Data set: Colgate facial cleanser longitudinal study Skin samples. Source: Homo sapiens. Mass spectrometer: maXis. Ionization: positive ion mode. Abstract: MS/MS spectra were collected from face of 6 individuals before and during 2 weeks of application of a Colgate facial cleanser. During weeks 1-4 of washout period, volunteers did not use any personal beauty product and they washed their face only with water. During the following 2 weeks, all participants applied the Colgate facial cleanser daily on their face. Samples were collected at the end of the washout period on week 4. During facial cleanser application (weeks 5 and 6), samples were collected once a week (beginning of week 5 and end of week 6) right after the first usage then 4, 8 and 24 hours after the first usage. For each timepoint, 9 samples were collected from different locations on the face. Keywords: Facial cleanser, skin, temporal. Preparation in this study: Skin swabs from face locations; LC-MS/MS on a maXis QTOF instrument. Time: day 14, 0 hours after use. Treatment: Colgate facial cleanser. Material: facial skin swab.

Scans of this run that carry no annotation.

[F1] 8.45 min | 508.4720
strong (>30%): 280.264 508.477
medium (5-30%): 165.166 211.133 228.237 249.224 252.239 262.261 264.247 266.247 270.241 271.241 282.267 298.281 490.467 491.464 506.351
weak (<5%): 93.072

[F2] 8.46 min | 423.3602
strong (>30%): 327.269 423.357
medium (5-30%): 123.118 133.099 147.112 163.145 207.158 219.176 231.177 231.221 233.190 259.248 283.177 339.263 341.275 407.355 421.233 421.333

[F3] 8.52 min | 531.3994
strong (>30%): 115.111 117.090 173.152 175.132 233.173
medium (5-30%): 101.095 115.075 118.094 174.157 176.135 231.194 291.217 309.223 349.267
weak (<5%): 367.271 407.298 425.321 465.343

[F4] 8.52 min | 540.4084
strong (>30%): 115.111 117.091 173.154 231.196 233.178
medium (5-30%): 81.031 101.096 174.158 175.135 185.133 193.146 214.156 243.176 282.282 289.242 369.264 371.239 429.282

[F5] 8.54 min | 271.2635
strong (>30%): 243.228
medium (5-30%): 155.122 244.228

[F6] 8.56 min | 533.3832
strong (>30%): 533.382
medium (5-30%): 109.082 115.075 117.087 173.156 175.128 233.177 259.173 278.242 280.266 296.261 309.218 310.168 324.287 516.474 531.398
weak (<5%): 133.091 291.218

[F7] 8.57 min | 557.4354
strong (>30%): 101.070 101.092 111.083 115.109 117.090 173.150 175.130 191.145 211.108 233.181 240.262 267.274 299.181 317.179 338.826 554.432 555.375 555.434

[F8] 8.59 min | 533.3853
strong (>30%): 533.379
medium (5-30%): 280.261 296.257 297.260 298.268 531.406
weak (<5%): 109.095 115.080 245.232 251.142 255.175 269.149 270.239 291.210 393.289 435.342 495.397 531.341

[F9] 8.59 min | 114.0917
strong (>30%): 114.091
medium (5-30%): 113.024

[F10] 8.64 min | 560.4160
strong (>30%): 115.111 117.090 173.152 175.130 233.173
medium (5-30%): 101.094 115.075 116.112 118.094 159.137 174.155 231.194 234.179 291.215 349.257 367.270 407.300
weak (<5%): 157.124

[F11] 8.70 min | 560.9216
strong (>30%): 115.111 117.091 173.153 175.133 233.174
medium (5-30%): 101.096 115.076 116.115 174.157 231.197 234.176 291.217 349.257 465.336
weak (<5%): 99.079 118.095 135.103 176.137

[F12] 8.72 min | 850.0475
strong (>30%): 808.000 850.050
medium (5-30%): 675.975 809.006 809.997
weak (<5%): 227.927 231.193 245.935 250.913 269.940 407.301 429.267 431.954 543.974 563.993 695.981 847.558 847.616

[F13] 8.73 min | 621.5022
strong (>30%): 621.504
medium (5-30%): 180.111 191.905 233.173 236.238 239.136 245.932 290.925 308.207 337.125 345.189 364.743 365.256 403.244 618.465 619.358 619.460 619.494

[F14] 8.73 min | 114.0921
strong (>30%): 95.086 114.090

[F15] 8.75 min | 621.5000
strong (>30%): 621.504
medium (5-30%): 123.112 148.120 159.130 229.139 250.971 279.192 282.247 301.226 335.181 363.205 619.365 619.438 619.473
weak (<5%): 101.057 215.177 371.967 477.986

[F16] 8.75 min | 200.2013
strong (>30%): 200.203
medium (5-30%): 171.118

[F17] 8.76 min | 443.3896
strong (>30%): 191.179 384.283 399.216 407.366 425.377 427.345
medium (5-30%): 95.088 121.099 149.129 153.126 162.139 166.130 217.211 253.214 279.273 289.249 347.292 408.365

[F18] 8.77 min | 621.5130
strong (>30%): 621.511
medium (5-30%): 115.080 117.091 125.061 126.075 173.160 175.133 233.169 246.922 290.237 349.260 618.502 619.360 619.388 619.450
weak (<5%): 225.149 287.952 603.457

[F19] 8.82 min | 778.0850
strong (>30%): 693.990
medium (5-30%): 117.094 129.094 175.130 203.124 228.939 233.175 235.980 247.192 338.931 409.944 429.945 561.965 694.992 736.050 737.061 776.559 778.094

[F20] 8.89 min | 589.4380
strong (>30%): 115.112 117.091 173.154 175.133 233.174
medium (5-30%): 101.096 115.075 116.115 118.094 174.155 176.137 231.195 234.181 291.218 349.259 407.304
weak (<5%): 99.081 173.119

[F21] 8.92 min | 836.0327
strong (>30%): 117.091 173.152 231.199 808.008 836.036
medium (5-30%): 147.116 174.156 175.134 187.141 249.208 255.158 283.263 287.185 445.294 563.997 659.475 675.992 809.009

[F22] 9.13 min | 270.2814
strong (>30%): 251.194 270.278
medium (5-30%): 111.076 173.135 209.130 242.253 253.212
weak (<5%): 227.158

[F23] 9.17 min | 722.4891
strong (>30%): 439.202 495.268 663.453 664.458
medium (5-30%): 104.069 175.130 199.152 307.107 327.073 383.146 440.220 496.272 551.337 552.341 607.395 608.390 609.418 665.471

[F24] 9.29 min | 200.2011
strong (>30%): 131.955

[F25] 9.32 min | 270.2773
strong (>30%): 99.087 116.080 123.082 167.143 169.124 242.194

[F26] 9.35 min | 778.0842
strong (>30%): 693.990
medium (5-30%): 208.929 227.192 255.220 309.283 327.990 429.952 464.253 541.961 561.970 677.269 694.989 736.043
weak (<5%): 115.077 143.103 175.128 206.991 775.550

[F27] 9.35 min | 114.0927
strong (>30%): 114.092
medium (5-30%): 78.973 96.084

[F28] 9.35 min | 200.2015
strong (>30%): 200.200
medium (5-30%): 181.121

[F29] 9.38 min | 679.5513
strong (>30%): 115.110 117.089 173.152 175.131 233.173
medium (5-30%): 99.080 101.095 115.074 118.095 159.133 174.155 176.135 231.193 234.174 291.216 349.257 407.295 679.548

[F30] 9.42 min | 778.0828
strong (>30%): 693.992
medium (5-30%): 232.085 269.241 429.945 469.972 561.972 694.992 736.041
weak (<5%): 93.067 157.135 244.164 247.187 253.203 263.197 267.914 308.313 310.283 688.472

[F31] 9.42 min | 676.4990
strong (>30%): 115.111 117.091 173.154 175.133 233.174
medium (5-30%): 101.095 115.076 118.095 159.137 174.156 176.135 231.194 234.178 291.217 349.257 407.303
weak (<5%): 116.117 425.308

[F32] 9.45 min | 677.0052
strong (>30%): 115.112 117.090 173.153 175.132 233.175
medium (5-30%): 101.097 115.075 174.155 176.136 231.195 234.177 291.217 349.258 407.299
weak (<5%): 157.122 231.161 465.346 523.389

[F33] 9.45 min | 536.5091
strong (>30%): 262.252 264.267 518.490
medium (5-30%): 140.077 148.120 164.114 236.232 263.249 265.027 265.268 278.279 282.279 284.291 424.272 489.806 500.485 519.489 520.510

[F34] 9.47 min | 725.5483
strong (>30%): 99.043 109.102 124.084 127.077 161.120 173.117 205.132 213.115 234.183 256.191 261.194 282.258 307.270 393.247 411.363 663.456 721.606 723.592

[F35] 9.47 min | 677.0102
strong (>30%): 115.112 117.091 173.154 175.133 233.175
medium (5-30%): 101.096 115.076 116.115 118.096 174.156 176.135 231.195 291.217 349.260 407.300
weak (<5%): 234.178 350.262 465.339

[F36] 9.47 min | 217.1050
strong (>30%): 217.104
medium (5-30%): 187.872

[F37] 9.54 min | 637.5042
strong (>30%): 635.524 637.501
weak (<5%): 175.129 179.072 217.183 237.184 247.173 263.259 293.168 325.734 326.196 373.270 383.279 392.222 396.370 507.510 565.350 619.636

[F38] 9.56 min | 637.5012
strong (>30%): 637.500
medium (5-30%): 635.520
weak (<5%): 95.047 113.098 117.092 149.101 227.210 242.118 281.249 282.230 283.242 295.272 309.269 382.320 383.276 411.359 418.272 621.599

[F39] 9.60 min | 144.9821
strong (>30%): 121.966 144.981
medium (5-30%): 103.955 131.959
weak (<5%): 122.969 123.963

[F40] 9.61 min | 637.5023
strong (>30%): 637.503
medium (5-30%): 281.246 383.283 635.536
weak (<5%): 109.107 117.088 161.133 163.114 190.095 219.176 269.239 271.117 277.215 294.939 313.170 379.120 601.597 620.628

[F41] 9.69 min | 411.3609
strong (>30%): 411.366
medium (5-30%): 101.055 115.072 175.114 188.154 200.121 203.181 205.194 206.198 215.191 221.226 240.235 242.248 256.264 257.906 353.322 409.355
weak (<5%): 276.957

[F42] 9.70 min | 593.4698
strong (>30%): 593.476
medium (5-30%): 155.089 193.115 195.092 207.132 227.132 282.275 309.324 310.311 310.736 314.131 338.355 355.071 573.524 578.586 591.427 591.486 591.549

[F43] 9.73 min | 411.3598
strong (>30%): 411.355
medium (5-30%): 107.088 157.101 183.118 200.193 201.169 204.187 245.229 260.239 265.219 278.054 291.229 373.132 391.342 409.383
weak (<5%): 97.058 272.244 327.315

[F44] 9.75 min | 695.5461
strong (>30%): 693.556 695.540
medium (5-30%): 203.126 227.205 228.236 269.139 270.254 377.233 403.251 438.182 453.161 457.180 511.359 527.339 693.448
weak (<5%): 314.193 513.375 691.312

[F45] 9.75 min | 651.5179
strong (>30%): 651.521
medium (5-30%): 174.139 183.105 199.072 215.181 218.168 239.161 242.867 263.198 295.249 307.254 310.303 319.218 323.265 335.295 435.281 649.535
weak (<5%): 649.298

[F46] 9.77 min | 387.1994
strong (>30%): 127.057 137.105 295.139 328.005 385.272 385.388
medium (5-30%): 385.183 385.217

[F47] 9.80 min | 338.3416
strong (>30%): 321.237 338.345
medium (5-30%): 160.050 181.118 191.190 209.189 226.225 268.255 298.309 301.215 302.145 321.322 336.272
weak (<5%): 269.108

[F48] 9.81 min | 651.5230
strong (>30%): 651.520
medium (5-30%): 151.112 175.131 176.127 207.098 231.159 262.255 280.252 325.198 329.149 345.181 371.061 442.253 524.395 588.444
weak (<5%): 309.283 365.192 649.550

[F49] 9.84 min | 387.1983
strong (>30%): 341.190 385.259 387.201
medium (5-30%): 137.043 256.102 263.101 342.193 385.187

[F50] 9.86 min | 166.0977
strong (>30%): 166.102
medium (5-30%): 165.076 165.114 166.130

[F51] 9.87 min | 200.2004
strong (>30%): 200.201
medium (5-30%): 200.170 200.239
weak (<5%): 199.090

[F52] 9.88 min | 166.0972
strong (>30%): 124.087 166.099

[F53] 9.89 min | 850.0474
strong (>30%): 808.000
medium (5-30%): 117.097 234.971 244.061 244.841 245.942 264.848 359.211 468.233 543.964 563.959 675.978 807.908 809.013 850.041
weak (<5%): 228.918 319.930 847.623

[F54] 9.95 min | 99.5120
strong (>30%): 76.935 84.002 88.002 92.947 97.012 98.007
medium (5-30%): 88.923 94.942

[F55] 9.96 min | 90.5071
strong (>30%): 83.993 86.945 87.001 88.003

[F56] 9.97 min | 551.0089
strong (>30%): 95.011 115.963 133.972 229.919 248.998 250.912 320.913 321.925 322.869 340.924 342.915 391.933 433.948 454.995 509.994 536.978 537.497 545.945

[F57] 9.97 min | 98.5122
strong (>30%): 87.004 90.948 97.011
medium (5-30%): 89.964 96.008
weak (<5%): 91.014

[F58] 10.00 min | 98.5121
strong (>30%): 87.003 96.010
medium (5-30%): 78.000 90.948 97.006

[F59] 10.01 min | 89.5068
strong (>30%): 87.004
medium (5-30%): 78.002 81.940
weak (<5%): 87.158

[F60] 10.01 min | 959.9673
strong (>30%): 959.971
medium (5-30%): 294.971 463.311 875.052
weak (<5%): 157.100 324.189 344.878 363.785 365.819 381.242 384.953 457.112 489.938 631.189 702.004 825.969 870.674 958.007
